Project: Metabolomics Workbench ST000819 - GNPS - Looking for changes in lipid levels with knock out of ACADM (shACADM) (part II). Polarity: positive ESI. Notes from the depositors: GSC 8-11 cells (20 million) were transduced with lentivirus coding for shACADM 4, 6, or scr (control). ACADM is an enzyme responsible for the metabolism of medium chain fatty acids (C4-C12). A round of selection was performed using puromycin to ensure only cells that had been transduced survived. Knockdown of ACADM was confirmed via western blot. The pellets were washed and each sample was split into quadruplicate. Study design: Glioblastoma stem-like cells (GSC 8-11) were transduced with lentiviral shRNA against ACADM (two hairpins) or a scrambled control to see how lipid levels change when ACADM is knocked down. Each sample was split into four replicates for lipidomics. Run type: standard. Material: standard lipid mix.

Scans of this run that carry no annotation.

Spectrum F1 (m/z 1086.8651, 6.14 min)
m/z (Th)	Relative
184.072	0.12
680.505	0.10
717.589	1.00
739.574	0.69
740.560	0.09
1086.870	0.58

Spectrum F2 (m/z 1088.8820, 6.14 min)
m/z (Th)	Relative
184.074	0.13
556.502	0.11
557.497	0.04
680.496	0.20
717.591	0.32
718.585	0.46
718.627	0.05
719.582	0.04
719.608	0.10
720.584	0.04
739.571	0.58
739.602	0.11
740.551	0.09
740.587	0.44
741.559	0.17
741.584	0.08
742.571	0.07
755.546	0.09
1028.451	0.10
1058.617	0.03
1068.066	0.14
1088.874	1.00

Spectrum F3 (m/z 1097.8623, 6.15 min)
m/z (Th)	Relative
556.511	0.04
680.494	0.13
739.571	1.00
740.575	0.04
1097.861	0.74

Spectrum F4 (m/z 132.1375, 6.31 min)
m/z (Th)	Relative
58.068	0.11
72.083	0.03
74.062	0.03
86.098	0.82
90.093	0.04
100.112	0.04
114.128	0.05
115.136	0.03
132.138	1.00

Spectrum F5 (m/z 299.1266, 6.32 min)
m/z (Th)	Relative
57.072	0.08
59.064	0.11
83.089	0.05
88.111	0.07
96.948	0.12
130.938	0.71
153.015	0.15
154.013	0.04
187.000	1.00
212.144	0.07
241.169	0.05
243.063	0.62
263.236	0.19
264.245	0.03
281.174	0.05
281.233	0.03
281.245	0.12
282.179	0.05
282.233	0.05
282.256	0.07
299.125	0.87

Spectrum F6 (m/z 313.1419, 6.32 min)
m/z (Th)	Relative
59.064	0.14
65.042	0.04
83.083	0.04
88.113	0.04
91.056	0.73
97.063	0.03
121.029	0.04
137.091	0.04
149.023	1.00
170.044	0.03
205.085	0.39
239.068	0.06
277.211	0.10
278.219	0.11
295.222	0.08
296.193	0.05
296.229	0.21
313.141	0.60

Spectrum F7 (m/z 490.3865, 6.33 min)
m/z (Th)	Relative
83.092	0.03
88.114	0.01
100.114	0.43
125.094	0.02
143.012	0.02
149.026	0.05
255.086	0.03
413.294	0.06
473.333	0.07
473.357	0.14
490.392	1.00

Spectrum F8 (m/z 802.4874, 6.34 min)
m/z (Th)	Relative
223.972	0.03
445.200	0.15
532.231	0.17
715.456	0.46
802.495	1.00

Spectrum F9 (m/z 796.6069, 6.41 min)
m/z (Th)	Relative
327.288	0.03
579.533	0.98
796.602	1.00

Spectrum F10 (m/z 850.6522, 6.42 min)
m/z (Th)	Relative
100.113	0.03
579.532	0.19
789.487	0.04
790.495	0.71
850.647	1.00

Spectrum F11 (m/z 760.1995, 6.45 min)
m/z (Th)	Relative
207.032	0.02
223.063	0.04
266.999	0.04
281.051	0.06
297.082	0.03
341.015	0.09
355.070	0.31
371.101	0.36
373.076	0.01
429.089	0.12
445.119	0.10
447.101	0.01
503.098	0.02
505.110	0.02
760.201	1.00

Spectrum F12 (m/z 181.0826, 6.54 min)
m/z (Th)	Relative
54.990	0.05
61.069	0.09
79.057	0.03
81.049	0.02
91.053	0.02
98.976	0.61
105.032	0.04
109.079	0.02
116.989	0.02
121.108	0.03
121.123	0.13
135.080	0.02
135.112	0.02
139.086	0.04
139.970	0.02
140.002	0.18
140.104	0.03
152.060	0.03
163.046	0.02
164.078	0.02
164.137	0.06
181.083	1.00

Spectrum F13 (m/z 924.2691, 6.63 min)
m/z (Th)	Relative
221.083	0.02
223.063	0.03
266.998	0.04
281.050	0.09
297.082	0.03
341.017	0.12
355.069	0.36
371.100	0.41
415.036	0.02
429.088	0.34
445.119	0.26
503.106	0.06
519.138	0.06
577.125	0.02
651.142	0.02
889.229	0.23
924.265	1.00

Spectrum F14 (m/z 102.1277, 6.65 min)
m/z (Th)	Relative
58.069	0.12
60.048	0.67
60.084	0.21
74.099	0.09
102.129	1.00

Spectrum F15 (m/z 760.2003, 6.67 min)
m/z (Th)	Relative
223.063	0.07
266.998	0.05
281.050	0.10
297.081	0.04
341.016	0.08
355.068	0.46
371.101	0.58
429.085	0.15
445.118	0.15
447.096	0.02
760.198	1.00

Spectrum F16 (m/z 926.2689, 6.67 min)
m/z (Th)	Relative
221.083	0.01
223.063	0.02
266.997	0.02
268.994	0.01
281.050	0.05
282.050	0.02
283.047	0.02
297.081	0.02
299.079	0.01
341.017	0.06
342.016	0.03
343.014	0.03
355.069	0.19
356.070	0.09
357.067	0.12
371.100	0.19
372.101	0.10
373.098	0.12
415.035	0.01
429.087	0.14
430.089	0.08
431.086	0.13
445.119	0.10
446.118	0.07
447.116	0.10
503.107	0.02
504.105	0.01
505.103	0.02
519.135	0.01
520.137	0.01
521.135	0.02
579.123	0.01
653.138	0.01
875.198	0.01
891.226	0.22
926.263	1.00

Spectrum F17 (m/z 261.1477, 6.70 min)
m/z (Th)	Relative
54.993	0.06
59.065	0.07
81.074	0.07
88.082	0.04
88.111	0.06
88.118	0.04
98.976	1.00
99.980	0.25
103.133	0.05
121.103	0.03
124.114	0.05
140.000	0.25
141.002	0.27
158.998	0.21
159.024	0.06
159.034	0.09
160.001	0.36
160.032	0.10
201.027	0.11
201.060	0.11
219.052	0.06
226.151	0.20
226.184	0.16
243.202	0.09
244.202	0.22

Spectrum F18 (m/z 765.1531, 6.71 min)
m/z (Th)	Relative
358.063	0.04
373.101	0.05
374.100	0.05
375.095	0.03
579.530	0.17
580.536	1.00
765.156	0.99

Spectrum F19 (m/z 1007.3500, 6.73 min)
m/z (Th)	Relative
59.062	0.03
100.110	0.06
100.118	0.03
101.107	0.06
612.027	0.02
947.216	0.18
947.348	0.05
1007.345	1.00

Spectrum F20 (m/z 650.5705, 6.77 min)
m/z (Th)	Relative
88.113	0.22
149.021	0.01
562.402	0.06
563.404	0.26
567.207	0.01
585.217	0.02
590.857	0.01
606.894	0.02
632.327	0.02
633.388	0.04
650.566	1.00

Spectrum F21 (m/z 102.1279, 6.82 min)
m/z (Th)	Relative
58.068	0.11
60.049	0.61
60.084	0.21
74.100	0.09
84.086	0.02
102.129	1.00

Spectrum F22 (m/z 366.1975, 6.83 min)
m/z (Th)	Relative
88.113	0.45
201.048	0.09
223.104	0.04
279.093	1.00
331.212	0.03
349.296	0.04
366.199	0.36

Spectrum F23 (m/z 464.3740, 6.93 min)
m/z (Th)	Relative
74.098	0.84
343.018	0.03
417.316	0.03
431.076	0.04
447.114	0.12
447.349	0.04
464.371	1.00

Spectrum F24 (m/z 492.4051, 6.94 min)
m/z (Th)	Relative
101.107	0.03
102.128	1.00
251.048	0.06
307.108	0.09
363.172	0.24
391.283	0.05
419.234	0.16
475.297	0.38
492.405	0.70

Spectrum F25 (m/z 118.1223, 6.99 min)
m/z (Th)	Relative
58.069	0.16
72.085	0.18
74.064	0.06
86.098	1.00
100.112	0.06
101.122	0.12
118.124	0.77

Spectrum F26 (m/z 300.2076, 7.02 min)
m/z (Th)	Relative
81.073	0.04
88.115	0.08
89.063	0.08
95.088	0.07
111.076	0.03
113.101	0.04
121.101	0.03
125.097	0.03
130.937	0.06
133.086	0.10
135.116	0.04
149.131	0.04
173.131	0.05
177.094	0.06
187.002	0.11
188.002	0.06
200.091	0.05
205.202	0.05
227.087	0.03
237.187	0.04
243.067	0.06
244.065	0.07
247.168	0.13
247.240	0.07
265.181	0.23
265.217	0.21
265.251	0.16
283.179	1.00
283.227	0.20
283.262	0.38
283.293	0.04
300.210	0.46

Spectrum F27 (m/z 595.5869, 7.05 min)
m/z (Th)	Relative
59.064	0.11
264.271	0.10
265.275	0.04
516.515	0.03
517.518	0.01
518.469	0.01
534.506	0.01
535.519	0.08
535.536	0.02
537.519	0.07
574.527	0.02
577.529	0.07
577.546	0.06
578.528	0.29
595.589	1.00

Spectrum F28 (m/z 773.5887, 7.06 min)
m/z (Th)	Relative
184.072	0.15
601.516	0.06
725.508	0.14
762.599	1.00
763.603	0.03
773.587	0.18

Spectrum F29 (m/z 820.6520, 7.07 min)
m/z (Th)	Relative
184.073	0.10
762.599	1.00
820.652	0.22

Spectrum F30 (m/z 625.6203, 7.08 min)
m/z (Th)	Relative
74.099	0.19
252.271	0.02
264.267	0.23
282.277	0.06
504.510	0.04
516.517	0.06
534.521	0.59
552.533	0.35
625.621	1.00

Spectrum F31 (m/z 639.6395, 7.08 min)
m/z (Th)	Relative
88.113	0.38
264.268	0.07
516.511	0.02
534.521	0.27
552.532	0.10
639.636	1.00

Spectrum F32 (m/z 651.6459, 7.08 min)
m/z (Th)	Relative
264.268	0.31
282.279	0.04
516.515	0.08
534.522	1.00
552.534	0.36
651.637	0.27

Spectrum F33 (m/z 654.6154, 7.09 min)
m/z (Th)	Relative
101.109	0.06
102.129	0.36
103.088	0.23
103.133	0.05
252.262	0.04
264.266	0.35
265.268	0.13
266.271	0.06
282.276	0.03
283.293	0.04
338.237	0.04
516.515	0.05
517.520	0.06
534.523	0.69
535.524	0.83
536.525	0.05
537.536	0.11
552.529	0.32
553.536	0.31
554.535	0.03
654.625	1.00

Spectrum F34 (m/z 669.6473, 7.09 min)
m/z (Th)	Relative
101.123	0.02
118.122	0.76
264.267	0.16
282.280	0.05
492.349	0.05
516.518	0.03
534.519	0.38
552.513	0.04
552.537	0.10
554.525	0.03
669.641	1.00

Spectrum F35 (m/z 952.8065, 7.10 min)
m/z (Th)	Relative
334.240	0.02
492.343	0.10
493.345	0.03
534.516	0.01
541.405	0.02
541.906	0.01
676.539	0.19
677.038	0.33
677.084	0.02
677.534	0.02
762.610	0.01
860.731	0.06
860.761	0.02
861.718	0.04
861.736	0.01
952.802	1.00

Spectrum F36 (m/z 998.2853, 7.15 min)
m/z (Th)	Relative
221.083	0.02
223.063	0.03
266.999	0.03
281.051	0.12
297.082	0.03
341.017	0.11
355.069	0.31
371.101	0.41
415.036	0.02
429.088	0.30
445.119	0.29
503.107	0.17
519.138	0.06
593.156	0.01
725.162	0.02
741.194	0.02
947.218	0.02
963.249	0.26
998.284	1.00

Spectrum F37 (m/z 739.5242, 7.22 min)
m/z (Th)	Relative
413.262	0.01
445.196	0.01
543.177	0.03
556.508	0.01
568.203	0.02
579.532	0.33
580.541	0.01
586.220	0.12
599.206	0.02
629.259	0.01
715.458	0.02
739.526	1.00

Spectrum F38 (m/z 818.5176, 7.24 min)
m/z (Th)	Relative
445.202	0.04
715.456	0.16
758.498	1.00
818.518	0.49

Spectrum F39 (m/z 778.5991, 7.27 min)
m/z (Th)	Relative
59.063	0.03
473.323	0.04
473.347	0.03
537.381	0.02
579.533	0.48
593.550	0.04
718.460	0.02
720.554	0.24
743.617	0.10
761.634	0.02
778.608	1.00

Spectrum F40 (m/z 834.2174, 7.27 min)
m/z (Th)	Relative
223.062	0.04
266.999	0.02
281.051	0.06
297.081	0.03
341.017	0.06
355.069	0.25
371.100	0.33
429.088	0.12
445.118	0.17
447.099	0.02
834.217	1.00
